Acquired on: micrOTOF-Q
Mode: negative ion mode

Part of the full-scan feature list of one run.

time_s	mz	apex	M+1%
276	226.964	3.6e2	-
276	235.926	3.3e2	-
278	310.932	8.6e2	-
278	571.245	4.3e2	-
278	461.072	3.9e2	-
278	276.948	2.8e2	-
278	320.890	1.7e2	-
278	206.973	5.6e2	-
278	294.957	2.6e2	-
278	304.915	6.5e2	-
278	288.935	4.3e2	-
278	306.929	2.3e2	-
279	302.958	2.0e2	-
279	158.979	3.1e2	-
280	384.943	4.3e2	-
280	130.968	3.4e2	-
280	240.911	2.2e2	-
280	378.918	5.7e2	-
280	440.893	2.0e2	-
280	444.872	2.5e2	-
280	518.877	2.1e2	-
281	633.242	4.6e2	-
281	520.918	2.0e2	-
281	180.973	6.1e2	-
281	294.951	4.2e2	-
281	190.933	3.2e2	-
281	347.137	1.9e2	-
282	310.935	8.6e2	-
282	226.962	3.4e2	-
282	372.900	2.5e2	-
283	206.969	6.2e2	-
283	496.878	1.8e2	-
283	360.914	3.0e2	-
283	235.924	2.8e2	-
284	579.176	3.8e2	-
284	378.917	8.0e2	-
284	304.913	5.9e2	-
284	384.939	4.5e2	-
284	590.266	2.8e2	-
285	589.253	7.6e2	-
285	130.967	4.5e2	-
285	190.929	1.8e2	-
286	240.905	2.3e2	-
286	306.941	2.6e2	-
286	387.110	1.8e2	-
287	593.241	2.8e2	-
288	206.973	5.3e2	-
288	452.927	1.7e2	-
288	547.239	2.2e2	-
289	240.910	2.6e2	-
289	440.893	2.8e2	-
290	288.931	2.6e2	-
290	276.952	1.9e2	-
290	180.972	5.4e2	-
290	130.967	3.3e2	-
291	326.906	1.8e2	-
291	130.963	2.2e2	-
291	292.928	1.8e2	-
293	580.845	1.9e2	-
293	440.883	2.8e2	-
293	304.917	5.9e2	-
293	452.922	2.4e2	-
294	146.954	2.4e2	-
294	356.923	1.9e2	-
294	239.906	2.3e2	-
295	261.132	2.9e2	-
295	446.908	3.9e2	-
295	508.884	2.0e2	-
295	514.890	2.4e2	-
296	294.951	3.1e2	-
296	440.885	1.9e2	-
296	621.268	3.3e2	-
297	297.139	3.7e2	-
297	520.912	1.8e2	-
297	206.972	6.6e2	-
297	452.918	2.0e2	-
298	676.258	4.0e2	-
298	239.906	2.6e2	-
298	444.866	2.4e2	-
298	130.966	5.1e2	-
299	378.919	7.9e2	-
299	213.016	2.6e2	-
299	384.939	5.4e2	-
299	518.862	1.9e2	-
300	235.926	3.2e2	-
300	344.934	2.8e2	-
300	360.913	2.8e2	-
300	344.939	3.6e2	-
300	292.923	2.2e2	-
300	341.113	2.0e2	-
301	210.950	3.1e2	-
301	208.964	2.2e2	-
301	372.897	2.0e2	-
301	514.898	2.5e2	-
302	256.953	3.6e2	-
302	452.922	3.1e2	-
302	251.048	3.8e2	-
302	294.954	3.6e2	-
303	226.967	4.0e2	-
303	446.093	2.9e2	-
303	514.886	2.4e2	-
303	444.094	2.3e2	-
303	384.939	4.6e2	-
304	346.197	4.1e2	-
304	520.909	2.2e2	-
305	210.952	2.8e2	-
305	180.974	6.8e2	-
305	378.919	8.3e2	-
305	446.903	4.8e2	-
305	235.927	3.5e2	-
305	251.051	2.6e2	-
305	450.880	2.0e2	-
305	394.898	1.7e2	-
306	130.969	3.3e2	-
306	514.893	2.7e2	-
306	180.971	5.8e2	-
306	260.931	1.9e2	-
307	496.878	2.0e2	-
308	613.251	2.8e2	-
308	229.110	3.4e2	-
308	446.904	3.1e2	-
308	657.245	2.4e2	-
308	146.960	2.3e2	-
308	512.858	2.3e2	-
309	432.178	3.5e2	-
309	277.066	4.3e2	-
310	209.079	8.6e2	-
310	130.966	3.0e2	-
310	306.938	2.7e2	-
310	288.939	3.1e2	-
311	360.912	2.8e2	-
311	467.095	2.2e2	-
311	440.891	2.1e2	-
312	294.955	2.9e2	-
312	378.921	8.1e2	-
314	316.952	8.6e2	-
314	304.917	6.9e2	-
314	226.965	3.4e2	-
315	615.271	3.5e2	-
315	210.950	4.1e2	-
316	589.257	1.8e2	-
316	496.882	1.7e2	-
316	235.929	2.4e2	-
316	582.876	1.8e2	-
316	446.905	3.2e2	-
317	304.910	4.4e2	-
317	210.956	4.0e2	-
317	239.903	2.1e2	-
317	208.960	2.5e2	-
317	631.260	1.7e2	-
317	276.947	3.6e2	-
317	440.884	2.9e2	-
317	145.930	1.7e2	-
318	676.270	3.5e2	-
319	675.258	7.6e2	41
319	360.910	2.4e2	-
319	206.972	5.2e2	-
320	210.950	3.3e2	-
320	384.931	4.2e2	-
320	616.276	2.1e2	-
320	520.917	1.9e2	-
321	276.943	2.4e2	-
321	615.268	6.7e2	-
321	716.173	1.8e2	-
321	384.936	4.8e2	-
321	681.241	4.2e2	-
321	446.901	3.6e2	-
322	304.916	5.7e2	-
322	158.979	4.0e2	-
322	376.886	2.4e2	-
322	372.897	2.2e2	-
322	315.055	4.8e2	-
322	209.038	2.0e2	-
323	206.975	6.7e2	-
323	440.885	1.7e2	-
324	452.923	2.7e2	-
324	444.878	2.1e2	-
324	213.015	2.0e2	-
325	256.957	4.3e2	-
325	288.939	2.8e2	-
325	235.928	3.0e2	-
326	378.915	8.6e2	-
326	294.954	3.6e2	-
326	571.238	3.7e2	41
326	114.989	2.1e2	-
327	549.259	3.6e2	-
327	446.900	3.5e2	-
327	360.913	2.4e2	-
327	344.930	2.3e2	-
327	520.909	2.0e2	-
328	130.969	4.6e2	-
328	226.969	3.8e2	-
328	256.952	4.2e2	-
328	226.963	3.1e2	-
328	446.905	3.4e2	-
329	514.889	2.6e2	-
329	209.046	2.0e2	-
329	206.971	6.0e2	-
330	452.925	2.8e2	-
330	356.929	2.1e2	-
